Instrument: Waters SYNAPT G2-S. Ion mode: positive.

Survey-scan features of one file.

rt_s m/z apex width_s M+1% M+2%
838 72.937 8.5e3 20 - -
838 141.958 8.2e3 20 - -
838 217.858 5.1e3 17 - -
838 137.987 4.3e3 30 11 -
838 363.787 2.3e3 12 14 -
838 244.865 1.4e3 13 - -
839 258.885 6.7e3 14 13 11
839 173.868 2.3e3 14 21 -
839 408.785 2.2e3 10 21 -
839 172.861 1.5e3 23 - -
839 145.929 1.3e3 23 - -
840 131.929 2.2e3 21 - -
840 234.861 1.8e3 21 - -
840 303.882 1.6e3 16 - -
840 334.785 1.1e3 9 28 -
840 253.834 1.1e3 11 - -
840 307.858 1.1e3 22 23 -
841 96.960 1.5e4 28 - -
841 158.960 2.8e3 24 - -
841 453.782 2.0e3 13 23 -
841 275.886 2.0e3 17 17 -
841 201.886 1.5e3 24 - -
841 263.863 1.3e3 9 - -
843 262.855 3.3e3 16 - -
843 117.934 2.9e3 24 - -
844 112.955 9.9e3 34 - -
844 241.882 7.2e3 9 18 9
844 213.887 4.7e3 11 21 11
844 184.884 1.4e3 25 - -
844 200.856 1.1e3 11 - -
846 130.966 7.0e3 34 7 -
846 89.939 6.1e3 32 4 -
854 167.916 1.2e3 39 - -
